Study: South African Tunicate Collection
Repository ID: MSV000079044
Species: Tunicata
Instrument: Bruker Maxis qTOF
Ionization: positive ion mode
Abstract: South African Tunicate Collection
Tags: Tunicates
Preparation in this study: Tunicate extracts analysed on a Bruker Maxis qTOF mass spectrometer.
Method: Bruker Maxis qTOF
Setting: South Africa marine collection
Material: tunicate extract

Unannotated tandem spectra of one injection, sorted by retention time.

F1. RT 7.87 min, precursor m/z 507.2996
picco 133.087 int. 20
picco 184.074 int. 35
picco 205.128 int. 13
picco 283.222 int. 18
picco 301.141 int. 52
picco 302.145 int. 22
picco 433.242 int. 13
picco 433.749 int. 12
picco 451.229 int. 12
picco 496.310 int. 12
picco 496.808 int. 16
picco 504.830 int. 22
picco 505.330 int. 25
picco 507.305 int. 100

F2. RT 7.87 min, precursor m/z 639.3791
picco 129.060 int. 31
picco 184.074 int. 100
picco 320.265 int. 32
picco 329.212 int. 29
picco 332.194 int. 34
picco 337.104 int. 58
picco 347.217 int. 29
picco 365.135 int. 55
picco 365.188 int. 29
picco 380.175 int. 30
picco 498.209 int. 29
picco 636.384 int. 73
picco 636.904 int. 30
picco 637.415 int. 84

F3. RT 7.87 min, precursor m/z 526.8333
picco 177.110 int. 87
picco 184.073 int. 55
picco 221.137 int. 49
picco 247.208 int. 42
picco 249.181 int. 41
picco 251.199 int. 40
picco 301.140 int. 92
picco 455.754 int. 48
picco 518.325 int. 100
picco 518.831 int. 100
picco 519.323 int. 59
picco 524.368 int. 51
picco 525.280 int. 40
picco 526.841 int. 80

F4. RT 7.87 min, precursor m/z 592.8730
picco 142.123 int. 18
picco 184.073 int. 88
picco 243.153 int. 26
picco 283.222 int. 22
picco 291.234 int. 20
picco 298.166 int. 21
picco 337.107 int. 26
picco 443.770 int. 18
picco 547.761 int. 20
picco 578.324 int. 18
picco 581.880 int. 24
picco 590.412 int. 38
picco 591.289 int. 18
picco 592.870 int. 100

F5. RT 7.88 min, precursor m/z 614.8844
picco 177.111 int. 18
picco 247.212 int. 20
picco 301.137 int. 24
picco 326.170 int. 23
picco 333.167 int. 16
picco 335.129 int. 24
picco 337.104 int. 71
picco 338.109 int. 24
picco 365.126 int. 16
picco 417.265 int. 16
picco 554.325 int. 19
picco 606.891 int. 17
picco 612.430 int. 25
picco 614.893 int. 100

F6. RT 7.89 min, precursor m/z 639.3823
picco 184.073 int. 100
picco 205.083 int. 20
picco 291.234 int. 21
picco 318.159 int. 18
picco 331.228 int. 18
picco 333.168 int. 47
picco 335.127 int. 23
picco 338.106 int. 20
picco 365.132 int. 28
picco 366.150 int. 25
picco 442.120 int. 20
picco 636.904 int. 34
picco 637.359 int. 30
picco 637.402 int. 48

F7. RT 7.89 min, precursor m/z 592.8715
picco 168.077 int. 22
picco 177.113 int. 46
picco 184.074 int. 51
picco 247.203 int. 22
picco 283.224 int. 82
picco 287.171 int. 28
picco 317.242 int. 27
picco 334.174 int. 23
picco 335.125 int. 100
picco 336.123 int. 25
picco 365.143 int. 24
picco 521.309 int. 24
picco 584.362 int. 71
picco 590.423 int. 39

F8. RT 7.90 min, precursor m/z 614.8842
picco 147.077 int. 15
picco 177.117 int. 15
picco 247.203 int. 15
picco 301.139 int. 21
picco 333.166 int. 21
picco 335.125 int. 100
picco 336.128 int. 22
picco 337.104 int. 76
picco 365.140 int. 18
picco 451.229 int. 13
picco 573.325 int. 17
picco 606.371 int. 15
picco 607.380 int. 14
picco 614.889 int. 43

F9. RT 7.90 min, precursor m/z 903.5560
picco 184.074 int. 9
picco 596.786 int. 8
picco 604.726 int. 8
picco 899.598 int. 11
picco 900.608 int. 8
picco 901.516 int. 6
picco 903.561 int. 100

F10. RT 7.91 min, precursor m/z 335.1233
picco 130.161 int. 4
picco 135.117 int. 5
picco 148.119 int. 6
picco 195.021 int. 4
picco 233.078 int. 6
picco 246.236 int. 6
picco 281.120 int. 8
picco 302.189 int. 7
picco 314.149 int. 7
picco 333.163 int. 31
picco 333.239 int. 10
picco 335.126 int. 100

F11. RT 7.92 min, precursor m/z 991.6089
picco 104.107 int. 7
picco 184.070 int. 5
picco 247.210 int. 6
picco 317.114 int. 8
picco 583.234 int. 6
picco 611.342 int. 9
picco 669.473 int. 8
picco 987.669 int. 5
picco 988.666 int. 5
picco 991.617 int. 100

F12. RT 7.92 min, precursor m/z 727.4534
picco 184.071 int. 18
picco 185.069 int. 6
picco 215.091 int. 7
picco 323.117 int. 6
picco 346.249 int. 7
picco 358.302 int. 7
picco 413.261 int. 6
picco 419.172 int. 7
picco 423.224 int. 7
picco 447.170 int. 8
picco 454.301 int. 8
picco 475.136 int. 7
picco 535.255 int. 8
picco 727.460 int. 100

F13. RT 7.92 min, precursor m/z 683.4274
picco 184.073 int. 21
picco 262.199 int. 6
picco 301.140 int. 6
picco 375.245 int. 8
picco 376.251 int. 6
picco 411.257 int. 9
picco 424.244 int. 6
picco 448.196 int. 6
picco 468.798 int. 6
picco 529.775 int. 6
picco 632.380 int. 6
picco 680.396 int. 6
picco 681.404 int. 10
picco 683.431 int. 100

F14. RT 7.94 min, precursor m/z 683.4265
picco 104.109 int. 4
picco 125.003 int. 4
picco 155.100 int. 4
picco 184.073 int. 14
picco 200.108 int. 3
picco 293.257 int. 4
picco 301.144 int. 4
picco 337.099 int. 3
picco 362.706 int. 4
picco 405.172 int. 3
picco 425.238 int. 4
picco 679.487 int. 3
picco 680.459 int. 5
picco 683.434 int. 100

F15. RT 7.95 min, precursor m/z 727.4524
picco 184.077 int. 17
picco 185.082 int. 5
picco 275.065 int. 7
picco 301.140 int. 5
picco 383.191 int. 6
picco 419.167 int. 5
picco 459.267 int. 6
picco 516.025 int. 7
picco 608.338 int. 7
picco 670.373 int. 5
picco 706.487 int. 5
picco 724.517 int. 6
picco 725.501 int. 6
picco 727.458 int. 100

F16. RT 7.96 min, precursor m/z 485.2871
picco 121.065 int. 26
picco 177.113 int. 19
picco 184.074 int. 17
picco 243.154 int. 15
picco 275.192 int. 14
picco 279.224 int. 17
picco 291.226 int. 14
picco 309.186 int. 14
picco 411.736 int. 14
picco 474.806 int. 24
picco 482.288 int. 21
picco 482.365 int. 13
picco 482.814 int. 15
picco 485.293 int. 100

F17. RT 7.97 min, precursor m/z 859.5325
picco 184.075 int. 11
picco 430.305 int. 8
picco 537.201 int. 8
picco 551.338 int. 9
picco 855.566 int. 9
picco 857.498 int. 6
picco 859.539 int. 100

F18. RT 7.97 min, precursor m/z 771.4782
picco 184.072 int. 18
picco 365.241 int. 8
picco 419.171 int. 5
picco 421.175 int. 7
picco 447.254 int. 6
picco 457.756 int. 8
picco 475.238 int. 7
picco 494.219 int. 8
picco 589.338 int. 5
picco 767.525 int. 7
picco 768.465 int. 5
picco 769.337 int. 5
picco 769.506 int. 8
picco 771.489 int. 100

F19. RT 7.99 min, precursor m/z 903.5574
picco 104.108 int. 3
picco 174.107 int. 4
picco 184.076 int. 9
picco 248.206 int. 3
picco 333.234 int. 4
picco 437.271 int. 3
picco 538.320 int. 4
picco 666.340 int. 3
picco 899.630 int. 5
picco 900.606 int. 8
picco 900.645 int. 5
picco 901.646 int. 3
picco 903.569 int. 100

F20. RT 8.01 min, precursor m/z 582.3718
picco 104.105 int. 7
picco 125.001 int. 9
picco 168.078 int. 8
picco 184.073 int. 57
picco 271.171 int. 6
picco 301.141 int. 100
picco 302.145 int. 30
picco 303.145 int. 8
picco 303.226 int. 7
picco 318.233 int. 7
picco 355.232 int. 6
picco 580.344 int. 11
picco 580.847 int. 9
picco 582.377 int. 50

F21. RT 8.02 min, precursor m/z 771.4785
picco 175.138 int. 3
picco 184.074 int. 29
picco 324.166 int. 5
picco 329.260 int. 3
picco 375.256 int. 3
picco 419.185 int. 4
picco 441.279 int. 4
picco 451.771 int. 5
picco 475.831 int. 5
picco 538.460 int. 5
picco 589.368 int. 5
picco 752.430 int. 4
picco 755.388 int. 5
picco 771.484 int. 100

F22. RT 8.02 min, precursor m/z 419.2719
picco 135.127 int. 8
picco 172.954 int. 8
picco 209.191 int. 64
picco 210.193 int. 17
picco 214.086 int. 8
picco 235.065 int. 8
picco 251.214 int. 11
picco 287.203 int. 8
picco 293.134 int. 11
picco 394.224 int. 9
picco 399.237 int. 9
picco 416.751 int. 8
picco 417.218 int. 10
picco 419.277 int. 100

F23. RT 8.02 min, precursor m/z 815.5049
picco 184.074 int. 15
picco 190.039 int. 4
picco 215.088 int. 4
picco 217.145 int. 7
picco 275.189 int. 5
picco 363.211 int. 4
picco 375.259 int. 4
picco 472.925 int. 4
picco 681.529 int. 5
picco 811.440 int. 4
picco 811.559 int. 7
picco 812.562 int. 6
picco 813.571 int. 5
picco 815.512 int. 100

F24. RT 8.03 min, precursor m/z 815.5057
picco 101.060 int. 6
picco 184.075 int. 13
picco 185.078 int. 3
picco 217.146 int. 4
picco 344.665 int. 3
picco 354.706 int. 3
picco 375.250 int. 2
picco 426.325 int. 3
picco 471.210 int. 3
picco 488.149 int. 3
picco 787.365 int. 3
picco 811.561 int. 4
picco 812.546 int. 3
picco 815.515 int. 100

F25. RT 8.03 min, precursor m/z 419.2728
picco 113.058 int. 7
picco 153.123 int. 7
picco 183.152 int. 7
picco 184.075 int. 11
picco 209.189 int. 68
picco 210.155 int. 9
picco 210.192 int. 31
picco 211.137 int. 10
picco 297.115 int. 7
picco 369.162 int. 7
picco 379.281 int. 7
picco 416.234 int. 8
picco 417.304 int. 10
picco 419.275 int. 100

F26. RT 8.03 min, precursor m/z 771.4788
picco 184.075 int. 8
picco 195.172 int. 5
picco 340.168 int. 3
picco 365.317 int. 5
picco 375.255 int. 4
picco 474.325 int. 4
picco 548.335 int. 4
picco 759.873 int. 5
picco 767.526 int. 3
picco 768.458 int. 3
picco 768.543 int. 4
picco 771.485 int. 100

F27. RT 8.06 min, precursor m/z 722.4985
picco 104.109 int. 12
picco 133.089 int. 18
picco 135.124 int. 12
picco 177.112 int. 14
picco 184.073 int. 45
picco 247.210 int. 20
picco 263.116 int. 12
picco 333.185 int. 12
picco 365.142 int. 18
picco 375.253 int. 14
picco 380.246 int. 12
picco 513.291 int. 12
picco 705.483 int. 15
picco 722.503 int. 100

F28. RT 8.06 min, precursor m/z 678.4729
picco 58.949 int. 12
picco 149.098 int. 13
picco 184.074 int. 56
picco 248.211 int. 17
picco 249.129 int. 16
picco 291.234 int. 16
picco 363.213 int. 17
picco 365.142 int. 28
picco 366.142 int. 13
picco 401.231 int. 12
picco 641.359 int. 12
picco 662.459 int. 12
picco 676.415 int. 15
picco 678.481 int. 100

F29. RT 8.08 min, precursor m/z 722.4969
picco 133.085 int. 15
picco 142.939 int. 18
picco 184.073 int. 41
picco 209.121 int. 13
picco 247.207 int. 17
picco 291.233 int. 11
picco 334.145 int. 14
picco 337.115 int. 11
picco 500.724 int. 12
picco 683.949 int. 11
picco 705.463 int. 15
picco 719.506 int. 14
picco 720.520 int. 13
picco 722.504 int. 100

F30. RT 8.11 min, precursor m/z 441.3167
picco 121.065 int. 6
picco 139.080 int. 4
picco 153.125 int. 4
picco 177.109 int. 5
picco 202.117 int. 4
picco 209.189 int. 9
picco 210.194 int. 5
picco 231.172 int. 100
picco 232.175 int. 21
picco 233.181 int. 5
picco 235.168 int. 6
picco 249.182 int. 18
picco 315.179 int. 12
picco 439.365 int. 4

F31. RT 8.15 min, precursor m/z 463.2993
picco 111.043 int. 2
picco 156.073 int. 3
picco 186.086 int. 3
picco 209.191 int. 7
picco 215.087 int. 3
picco 231.172 int. 3
picco 255.169 int. 2
picco 337.156 int. 3
picco 338.166 int. 3
picco 341.757 int. 2
picco 377.191 int. 3
picco 412.276 int. 2
picco 461.270 int. 2
picco 463.303 int. 100

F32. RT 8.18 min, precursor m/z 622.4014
picco 124.996 int. 9
picco 156.169 int. 7
picco 184.072 int. 100
picco 185.080 int. 9
picco 205.089 int. 7
picco 331.217 int. 8
picco 335.178 int. 7
picco 337.252 int. 7
picco 401.224 int. 7
picco 487.220 int. 8
picco 619.933 int. 7
picco 620.376 int. 7
picco 620.424 int. 9
picco 622.406 int. 68

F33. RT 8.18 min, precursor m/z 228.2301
picco 153.024 int. 5
picco 172.169 int. 3
picco 209.189 int. 10
picco 228.232 int. 100

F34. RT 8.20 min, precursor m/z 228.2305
picco 111.115 int. 5
picco 142.087 int. 6
picco 149.133 int. 9
picco 157.097 int. 4
picco 161.098 int. 4
picco 171.113 int. 4
picco 209.157 int. 11
picco 212.019 int. 6
picco 217.944 int. 7
picco 226.096 int. 5
picco 226.191 int. 10
picco 228.233 int. 100

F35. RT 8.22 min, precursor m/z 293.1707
picco 95.085 int. 7
picco 107.088 int. 8
picco 123.077 int. 7
picco 124.075 int. 15
picco 126.093 int. 6
picco 149.130 int. 6
picco 181.049 int. 12
picco 238.213 int. 8
picco 262.259 int. 9
picco 277.254 int. 8
picco 291.193 int. 10
picco 291.232 int. 14
picco 291.272 int. 8
picco 293.172 int. 100

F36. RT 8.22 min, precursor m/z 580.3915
picco 108.085 int. 7
picco 124.999 int. 11
picco 144.083 int. 7
picco 184.074 int. 100
picco 276.148 int. 6
picco 293.172 int. 17
picco 293.242 int. 8
picco 301.148 int. 12
picco 303.235 int. 8
picco 310.285 int. 7
picco 311.260 int. 7
picco 369.235 int. 7
picco 578.362 int. 9
picco 580.395 int. 51

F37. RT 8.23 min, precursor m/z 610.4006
picco 124.080 int. 9
picco 177.113 int. 9
picco 184.074 int. 100
picco 185.075 int. 16
picco 309.276 int. 9
picco 315.138 int. 8
picco 333.172 int. 17
picco 337.098 int. 18
picco 341.192 int. 10
picco 347.128 int. 10
picco 592.816 int. 9
picco 607.442 int. 8
picco 608.401 int. 11
picco 610.406 int. 44

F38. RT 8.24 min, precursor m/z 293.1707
picco 108.079 int. 9
picco 119.084 int. 11
picco 136.115 int. 15
picco 147.077 int. 9
picco 234.226 int. 14
picco 235.169 int. 10
picco 238.214 int. 12
picco 252.232 int. 9
picco 268.177 int. 12
picco 275.233 int. 10
picco 277.214 int. 10
picco 291.230 int. 12
picco 291.274 int. 14
picco 293.174 int. 100

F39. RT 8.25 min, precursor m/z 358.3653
picco 60.052 int. 9
picco 106.084 int. 7
picco 159.115 int. 7
picco 163.019 int. 6
picco 184.070 int. 10
picco 189.131 int. 8
picco 193.105 int. 8
picco 230.077 int. 8
picco 275.152 int. 6
picco 281.243 int. 6
picco 313.252 int. 10
picco 317.230 int. 9
picco 356.286 int. 10
picco 358.369 int. 100

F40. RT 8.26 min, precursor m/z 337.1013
picco 108.914 int. 6
picco 145.093 int. 6
picco 148.089 int. 6
picco 193.198 int. 6
picco 208.142 int. 6
picco 209.039 int. 6
picco 223.202 int. 11
picco 253.157 int. 7
picco 293.174 int. 8
picco 308.306 int. 7
picco 321.276 int. 8
picco 335.167 int. 8
picco 335.262 int. 8
picco 337.106 int. 100

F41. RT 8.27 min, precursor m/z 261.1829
picco 74.886 int. 8
picco 93.070 int. 8
picco 111.117 int. 9
picco 149.094 int. 11
picco 157.098 int. 10
picco 159.119 int. 12
picco 173.130 int. 13
picco 185.845 int. 8
picco 205.124 int. 17
picco 245.192 int. 9
picco 246.077 int. 9
picco 259.164 int. 18
picco 259.207 int. 20
picco 261.187 int. 100

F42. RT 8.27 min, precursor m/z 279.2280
picco 137.130 int. 10
picco 139.109 int. 8
picco 149.023 int. 100
picco 150.025 int. 14
picco 150.130 int. 9
picco 206.196 int. 8
picco 218.142 int. 7
picco 223.207 int. 27
picco 236.241 int. 8
picco 237.205 int. 7
picco 263.234 int. 12
picco 277.213 int. 26
picco 277.253 int. 36
picco 279.228 int. 19

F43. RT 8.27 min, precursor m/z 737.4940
picco 137.132 int. 7
picco 184.073 int. 47
picco 337.118 int. 10
picco 358.078 int. 7
picco 363.230 int. 8
picco 425.799 int. 7
picco 493.255 int. 8
picco 498.721 int. 7
picco 586.843 int. 8
picco 720.474 int. 7
picco 721.410 int. 8
picco 733.543 int. 9
picco 734.469 int. 8
picco 737.503 int. 100

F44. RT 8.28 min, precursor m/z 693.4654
picco 123.132 int. 6
picco 184.074 int. 25
picco 287.176 int. 5
picco 315.191 int. 5
picco 385.148 int. 5
picco 431.217 int. 5
picco 439.162 int. 5
picco 480.747 int. 5
picco 543.307 int. 5
picco 548.819 int. 5
picco 581.299 int. 5
picco 690.425 int. 5
picco 690.530 int. 6
picco 693.475 int. 100

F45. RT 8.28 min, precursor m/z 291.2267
picco 109.092 int. 64
picco 122.097 int. 72
picco 175.077 int. 52
picco 203.114 int. 59
picco 231.174 int. 53
picco 247.213 int. 91
picco 249.196 int. 62
picco 259.162 int. 100
picco 273.229 int. 92
picco 281.222 int. 53
picco 289.134 int. 82
picco 289.181 int. 64
picco 289.221 int. 97
picco 289.692 int. 61

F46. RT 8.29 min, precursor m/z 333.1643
picco 101.027 int. 10
picco 105.033 int. 8
picco 131.084 int. 8
picco 149.061 int. 14
picco 153.064 int. 8
picco 206.110 int. 9
picco 280.172 int. 9
picco 310.702 int. 8
picco 316.782 int. 9
picco 317.249 int. 9
picco 331.154 int. 9
picco 331.223 int. 21
picco 331.266 int. 16
picco 333.165 int. 100

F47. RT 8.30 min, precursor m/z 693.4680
picco 184.074 int. 31
picco 185.078 int. 7
picco 298.990 int. 6
picco 337.099 int. 5
picco 367.154 int. 5
picco 391.202 int. 5
picco 429.253 int. 6
picco 493.361 int. 6
picco 584.803 int. 5
picco 689.508 int. 5
picco 691.393 int. 5
picco 691.456 int. 7
picco 691.881 int. 5
picco 693.475 int. 100

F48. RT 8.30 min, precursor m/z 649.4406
picco 125.008 int. 4
picco 184.075 int. 26
picco 221.139 int. 6
picco 282.109 int. 4
picco 323.249 int. 4
picco 337.108 int. 16
picco 338.102 int. 4
picco 341.258 int. 4
picco 365.220 int. 4
picco 371.214 int. 5
picco 376.173 int. 4
picco 377.255 int. 4
picco 647.428 int. 5
picco 649.448 int. 100

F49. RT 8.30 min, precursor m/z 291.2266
picco 122.096 int. 50
picco 126.092 int. 47
picco 150.136 int. 45
picco 182.109 int. 60
picco 217.097 int. 58
picco 221.119 int. 49
picco 248.237 int. 77
picco 249.207 int. 57
picco 274.134 int. 49
picco 278.248 int. 60
picco 279.172 int. 47
picco 289.124 int. 60
picco 289.181 int. 100
picco 289.214 int. 76

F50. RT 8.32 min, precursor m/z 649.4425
picco 177.108 int. 3
picco 184.072 int. 18
picco 185.078 int. 4
picco 223.097 int. 4
picco 255.125 int. 5
picco 297.240 int. 6
picco 324.238 int. 4
picco 337.105 int. 8
picco 344.197 int. 4
picco 363.231 int. 4
picco 444.765 int. 4
picco 611.915 int. 4
picco 646.501 int. 5
picco 649.450 int. 100

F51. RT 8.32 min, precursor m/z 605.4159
picco 166.093 int. 6
picco 177.112 int. 9
picco 184.073 int. 63
picco 284.275 int. 7
picco 297.242 int. 26
picco 301.147 int. 8
picco 317.230 int. 9
picco 319.231 int. 9
picco 323.255 int. 11
picco 333.165 int. 9
picco 339.174 int. 7
picco 341.265 int. 7
picco 383.238 int. 7
picco 605.424 int. 100

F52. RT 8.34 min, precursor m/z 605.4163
picco 125.001 int. 8
picco 184.074 int. 34
picco 253.139 int. 5
picco 276.145 int. 6
picco 297.241 int. 19
picco 298.162 int. 9
picco 333.172 int. 10
picco 341.266 int. 6
picco 383.031 int. 5
picco 385.227 int. 6
picco 393.392 int. 5
picco 547.338 int. 7
picco 596.885 int. 7
picco 605.423 int. 100

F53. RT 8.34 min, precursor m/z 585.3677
picco 177.112 int. 13
picco 184.073 int. 18
picco 269.289 int. 13
picco 297.242 int. 35
picco 301.139 int. 18
picco 309.241 int. 10
picco 321.243 int. 10
picco 349.176 int. 9
picco 569.353 int. 11
picco 582.405 int. 15
picco 582.895 int. 20
picco 583.399 int. 15
picco 583.443 int. 12
picco 585.375 int. 100

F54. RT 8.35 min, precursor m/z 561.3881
picco 155.101 int. 24
picco 184.074 int. 25
picco 199.126 int. 24
picco 223.207 int. 27
picco 245.139 int. 24
picco 277.143 int. 59
picco 297.240 int. 100
picco 337.102 int. 27
picco 372.176 int. 24
picco 387.247 int. 23
picco 414.212 int. 27
picco 543.390 int. 25
picco 552.351 int. 26
picco 559.334 int. 27

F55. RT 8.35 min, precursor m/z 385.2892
picco 100.076 int. 13
picco 121.010 int. 9
picco 121.099 int. 7
picco 181.046 int. 13
picco 184.069 int. 8
picco 195.070 int. 10
picco 197.036 int. 8
picco 197.083 int. 7
picco 240.130 int. 8
picco 344.226 int. 6
picco 365.158 int. 6
picco 367.163 int. 7
picco 369.278 int. 6
picco 385.293 int. 100

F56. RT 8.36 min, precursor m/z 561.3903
picco 133.086 int. 10
picco 177.113 int. 7
picco 184.074 int. 5
picco 199.124 int. 7
picco 254.148 int. 8
picco 268.212 int. 6
picco 293.244 int. 5
picco 297.240 int. 22
picco 305.254 int. 6
picco 337.108 int. 6
picco 339.191 int. 5
picco 461.764 int. 6
picco 533.354 int. 5
picco 561.397 int. 100

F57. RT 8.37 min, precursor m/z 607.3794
picco 124.999 int. 9
picco 184.074 int. 98
picco 185.077 int. 11
picco 211.096 int. 7
picco 221.133 int. 10
picco 265.167 int. 8
picco 297.242 int. 29
picco 298.247 int. 9
picco 301.253 int. 7
picco 319.294 int. 7
picco 333.170 int. 12
picco 337.104 int. 15
picco 605.425 int. 38
picco 607.386 int. 100

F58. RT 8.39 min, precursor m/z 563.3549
picco 133.086 int. 13
picco 168.079 int. 11
picco 184.077 int. 14
picco 221.136 int. 9
picco 265.168 int. 9
picco 297.241 int. 22
picco 337.105 int. 10
picco 343.187 int. 9
picco 453.337 int. 10
picco 560.408 int. 9
picco 560.885 int. 15
picco 561.112 int. 9
picco 561.394 int. 52
picco 563.361 int. 100

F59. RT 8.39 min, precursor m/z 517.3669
picco 177.111 int. 9
picco 210.117 int. 7
picco 223.204 int. 15
picco 245.194 int. 7
picco 293.198 int. 5
picco 293.246 int. 11
picco 294.244 int. 5
picco 294.280 int. 12
picco 295.228 int. 8
picco 297.241 int. 100
picco 298.247 int. 20
picco 499.359 int. 7
picco 508.359 int. 5
picco 517.373 int. 75

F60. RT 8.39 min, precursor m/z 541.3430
picco 133.088 int. 10
picco 168.108 int. 11
picco 177.110 int. 10
picco 199.119 int. 12
picco 221.134 int. 10
picco 223.061 int. 11
picco 303.238 int. 12
picco 317.176 int. 12
picco 317.209 int. 11
picco 319.224 int. 14
picco 321.236 int. 25
picco 323.254 int. 17
picco 530.363 int. 24
picco 541.347 int. 100

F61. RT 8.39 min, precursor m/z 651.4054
picco 144.076 int. 8
picco 177.113 int. 11
picco 184.073 int. 50
picco 223.213 int. 16
picco 243.147 int. 12
picco 279.164 int. 8
picco 297.243 int. 13
picco 335.208 int. 8
picco 337.112 int. 22
picco 358.767 int. 8
picco 374.231 int. 8
picco 648.933 int. 20
picco 649.433 int. 26
picco 651.410 int. 100

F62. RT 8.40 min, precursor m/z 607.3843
picco 161.127 int. 6
picco 184.075 int. 100
picco 223.204 int. 7
picco 224.211 int. 5
picco 297.241 int. 6
picco 333.169 int. 7
picco 371.198 int. 6
picco 385.224 int. 7
picco 388.248 int. 6
picco 496.920 int. 6
picco 604.440 int. 6
picco 604.898 int. 8
picco 605.417 int. 15
picco 607.386 int. 57

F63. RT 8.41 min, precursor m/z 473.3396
picco 223.205 int. 30
picco 225.074 int. 6
picco 239.203 int. 12
picco 245.189 int. 18
picco 249.186 int. 7
picco 251.200 int. 12
picco 253.154 int. 6
picco 253.216 int. 17
picco 254.221 int. 8
picco 289.174 int. 6
picco 315.177 int. 7
picco 370.270 int. 10
picco 453.167 int. 7
picco 473.344 int. 100

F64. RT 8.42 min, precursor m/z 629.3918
picco 177.117 int. 6
picco 184.074 int. 17
picco 243.148 int. 7
picco 255.185 int. 6
picco 297.241 int. 7
picco 309.280 int. 6
picco 333.172 int. 8
picco 338.112 int. 7
picco 349.182 int. 11
picco 449.330 int. 6
picco 626.381 int. 9
picco 626.918 int. 23
picco 627.423 int. 20
picco 629.396 int. 100

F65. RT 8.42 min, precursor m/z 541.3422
picco 124.078 int. 10
picco 133.083 int. 9
picco 177.112 int. 10
picco 184.073 int. 7
picco 254.143 int. 9
picco 263.106 int. 7
picco 316.263 int. 11
picco 317.246 int. 11
picco 320.219 int. 8
picco 321.237 int. 28
picco 515.938 int. 7
picco 538.866 int. 10
picco 539.366 int. 14
picco 541.344 int. 100

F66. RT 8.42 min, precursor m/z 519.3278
picco 133.085 int. 7
picco 155.096 int. 7
picco 188.101 int. 6
picco 223.207 int. 28
picco 294.281 int. 19
picco 295.284 int. 7
picco 297.240 int. 84
picco 298.245 int. 13
picco 299.172 int. 8
picco 299.190 int. 6
picco 301.139 int. 8
picco 417.244 int. 8
picco 517.368 int. 33
picco 519.332 int. 100

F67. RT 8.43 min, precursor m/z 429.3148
picco 97.063 int. 4
picco 165.097 int. 4
picco 184.076 int. 4
picco 209.187 int. 21
picco 209.226 int. 4
picco 223.204 int. 32
picco 224.217 int. 5
picco 225.156 int. 5
picco 263.218 int. 5
picco 271.152 int. 7
picco 349.718 int. 5
picco 357.214 int. 4
picco 407.326 int. 6
picco 429.318 int. 100

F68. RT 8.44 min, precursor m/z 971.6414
picco 184.073 int. 7
picco 185.078 int. 8
picco 257.018 int. 4
picco 259.175 int. 2
picco 533.377 int. 2
picco 967.697 int. 4
picco 968.617 int. 3
picco 968.695 int. 3
picco 969.791 int. 2
picco 971.647 int. 100

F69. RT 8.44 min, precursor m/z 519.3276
picco 177.115 int. 17
picco 199.123 int. 8
picco 223.205 int. 10
picco 243.150 int. 8
picco 294.278 int. 8
picco 297.239 int. 60
picco 298.250 int. 12
picco 301.141 int. 14
picco 508.332 int. 8
picco 508.848 int. 10
picco 516.329 int. 10
picco 516.854 int. 10
picco 517.373 int. 21
picco 519.328 int. 100

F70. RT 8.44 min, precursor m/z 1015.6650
picco 184.073 int. 4
picco 341.257 int. 6
picco 473.299 int. 3
picco 518.299 int. 5
picco 524.336 int. 4
picco 532.390 int. 3
picco 569.827 int. 6
picco 1010.713 int. 4
picco 1011.705 int. 5
picco 1015.673 int. 100

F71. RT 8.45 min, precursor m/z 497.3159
picco 133.085 int. 32
picco 155.103 int. 12
picco 177.111 int. 17
picco 210.117 int. 12
picco 221.138 int. 17
picco 223.206 int. 30
picco 243.147 int. 21
picco 261.182 int. 13
picco 395.224 int. 13
picco 406.245 int. 16
picco 486.334 int. 25
picco 495.274 int. 17
picco 495.333 int. 18
picco 497.318 int. 100

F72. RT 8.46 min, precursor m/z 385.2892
picco 135.118 int. 6
picco 160.136 int. 5
picco 181.049 int. 5
picco 213.074 int. 5
picco 213.129 int. 5
picco 216.098 int. 5
picco 249.134 int. 5
picco 254.142 int. 5
picco 300.221 int. 5
picco 337.180 int. 5
picco 337.211 int. 6
picco 367.223 int. 7
picco 383.213 int. 6
picco 385.292 int. 100

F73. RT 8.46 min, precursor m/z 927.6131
picco 184.076 int. 16
picco 185.074 int. 4
picco 408.206 int. 5
picco 483.302 int. 5
picco 608.911 int. 4
picco 656.396 int. 3
picco 907.664 int. 3
picco 922.686 int. 3
picco 923.016 int. 12
picco 923.667 int. 5
picco 924.002 int. 12
picco 924.656 int. 7
picco 925.875 int. 3
picco 927.620 int. 100

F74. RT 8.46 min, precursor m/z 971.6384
picco 104.123 int. 3
picco 184.069 int. 4
picco 410.354 int. 3
picco 457.388 int. 3
picco 532.360 int. 2
picco 826.380 int. 3
picco 966.675 int. 3
picco 967.692 int. 6
picco 970.093 int. 3
picco 971.643 int. 100

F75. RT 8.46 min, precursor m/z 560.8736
picco 133.087 int. 24
picco 177.112 int. 22
picco 184.072 int. 23
picco 221.136 int. 35
picco 265.170 int. 21
picco 275.258 int. 33
picco 287.205 int. 18
picco 297.238 int. 100
picco 298.242 int. 23
picco 321.232 int. 20
picco 437.749 int. 22
picco 552.367 int. 53
picco 552.869 int. 24
picco 560.876 int. 97

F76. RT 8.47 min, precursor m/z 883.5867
picco 184.074 int. 10
picco 185.072 int. 4
picco 473.284 int. 3
picco 549.335 int. 5
picco 610.728 int. 5
picco 879.640 int. 9
picco 880.635 int. 13
picco 881.296 int. 3
picco 883.593 int. 100

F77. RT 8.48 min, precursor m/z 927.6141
picco 133.085 int. 4
picco 134.090 int. 4
picco 184.072 int. 8
picco 217.144 int. 3
picco 573.351 int. 3
picco 875.037 int. 3
picco 923.013 int. 2
picco 923.674 int. 9
picco 924.012 int. 2
picco 924.541 int. 2
picco 924.676 int. 5
picco 927.620 int. 100

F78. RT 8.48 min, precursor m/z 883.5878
picco 184.078 int. 10
picco 196.006 int. 4
picco 390.206 int. 4
picco 429.302 int. 4
picco 478.324 int. 4
picco 518.217 int. 4
picco 532.374 int. 3
picco 628.854 int. 4
picco 727.049 int. 4
picco 878.637 int. 3
picco 879.642 int. 9
picco 880.568 int. 3
picco 880.637 int. 4
picco 883.594 int. 100

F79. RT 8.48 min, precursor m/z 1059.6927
picco 131.074 int. 4
picco 133.089 int. 8
picco 184.076 int. 5
picco 185.078 int. 5
picco 541.333 int. 4
picco 788.490 int. 4
picco 875.395 int. 3
picco 1054.737 int. 7
picco 1055.751 int. 7
picco 1056.748 int. 5
picco 1057.708 int. 3
picco 1059.701 int. 100

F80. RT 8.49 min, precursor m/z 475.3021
picco 102.069 int. 13
picco 133.086 int. 22
picco 177.111 int. 11
picco 199.120 int. 21
picco 210.112 int. 12
picco 221.140 int. 17
picco 239.201 int. 67
picco 373.211 int. 21
picco 384.230 int. 11
picco 464.313 int. 17
picco 464.810 int. 14
picco 473.296 int. 14
picco 473.330 int. 13
picco 475.303 int. 100

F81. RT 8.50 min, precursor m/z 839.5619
picco 184.074 int. 12
picco 222.089 int. 3
picco 309.769 int. 3
picco 531.281 int. 2
picco 532.371 int. 4
picco 539.207 int. 3
picco 541.338 int. 4
picco 835.599 int. 5
picco 836.605 int. 5
picco 836.701 int. 3
picco 837.582 int. 3
picco 839.569 int. 100

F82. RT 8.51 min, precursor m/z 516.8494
picco 133.085 int. 35
picco 177.112 int. 17
picco 199.101 int. 19
picco 210.119 int. 14
picco 221.139 int. 17
picco 297.240 int. 100
picco 298.248 int. 15
picco 311.255 int. 13
picco 417.738 int. 18
picco 506.860 int. 14
picco 508.340 int. 53
picco 508.842 int. 24
picco 515.329 int. 20
picco 516.851 int. 47

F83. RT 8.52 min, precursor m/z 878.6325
picco 133.087 int. 10
picco 175.095 int. 17
picco 184.074 int. 62
picco 545.371 int. 11
picco 761.056 int. 12
picco 862.588 int. 8
picco 876.417 int. 8
picco 878.640 int. 100

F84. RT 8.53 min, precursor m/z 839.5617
picco 93.101 int. 2
picco 184.074 int. 17
picco 185.076 int. 2
picco 199.092 int. 2
picco 211.099 int. 2
picco 366.225 int. 2
picco 370.221 int. 2
picco 473.293 int. 3
picco 533.391 int. 3
picco 782.532 int. 2
picco 818.606 int. 3
picco 835.623 int. 4
picco 836.601 int. 2
picco 839.568 int. 100

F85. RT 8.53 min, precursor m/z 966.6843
picco 104.111 int. 9
picco 133.086 int. 30
picco 177.111 int. 15
picco 183.211 int. 6
picco 184.074 int. 12
picco 221.142 int. 14
picco 271.260 int. 9
picco 488.227 int. 9
picco 646.644 int. 9
picco 803.940 int. 9
picco 883.586 int. 10
picco 949.640 int. 7
picco 962.542 int. 7
picco 966.685 int. 100

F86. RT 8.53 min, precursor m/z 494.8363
picco 133.087 int. 52
picco 150.065 int. 20
picco 166.095 int. 24
picco 177.112 int. 29
picco 232.129 int. 47
picco 254.144 int. 24
picco 345.248 int. 29
picco 395.227 int. 35
picco 395.730 int. 31
picco 486.328 int. 100
picco 486.823 int. 30
picco 487.331 int. 45
picco 492.821 int. 26
picco 494.839 int. 51

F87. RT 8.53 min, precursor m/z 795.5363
picco 128.952 int. 5
picco 161.132 int. 4
picco 168.077 int. 5
picco 184.072 int. 18
picco 325.068 int. 4
picco 481.267 int. 4
picco 484.809 int. 4
picco 634.894 int. 4
picco 774.569 int. 5
picco 791.597 int. 6
picco 791.643 int. 5
picco 792.661 int. 5
picco 793.508 int. 4
picco 795.539 int. 100

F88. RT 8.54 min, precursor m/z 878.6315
picco 133.086 int. 13
picco 177.117 int. 7
picco 184.074 int. 33
picco 186.081 int. 7
picco 333.167 int. 6
picco 336.205 int. 7
picco 472.250 int. 8
picco 533.392 int. 8
picco 588.312 int. 6
picco 653.420 int. 9
picco 875.552 int. 9
picco 876.436 int. 7
picco 878.638 int. 100

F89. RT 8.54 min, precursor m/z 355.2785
picco 183.106 int. 6
picco 258.781 int. 8
picco 279.277 int. 6
picco 295.055 int. 5
picco 313.292 int. 11
picco 317.237 int. 6
picco 326.744 int. 8
picco 331.303 int. 18
picco 332.309 int. 5
picco 335.255 int. 6
picco 335.293 int. 8
picco 338.317 int. 9
picco 353.317 int. 8
picco 355.281 int. 100

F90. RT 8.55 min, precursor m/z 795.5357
picco 101.057 int. 3
picco 104.106 int. 2
picco 117.068 int. 3
picco 161.109 int. 3
picco 168.079 int. 5
picco 184.074 int. 25
picco 283.262 int. 4
picco 308.154 int. 3
picco 418.830 int. 3
picco 495.280 int. 3
picco 791.635 int. 3
picco 792.543 int. 4
picco 793.488 int. 2
picco 795.543 int. 100

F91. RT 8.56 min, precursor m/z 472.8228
picco 133.086 int. 57
picco 177.112 int. 82
picco 225.078 int. 29
picco 232.132 int. 36
picco 235.163 int. 28
picco 253.216 int. 75
picco 254.139 int. 42
picco 261.189 int. 32
picco 301.215 int. 31
picco 373.214 int. 99
picco 373.715 int. 28
picco 464.315 int. 100
picco 464.815 int. 94
picco 472.821 int. 73
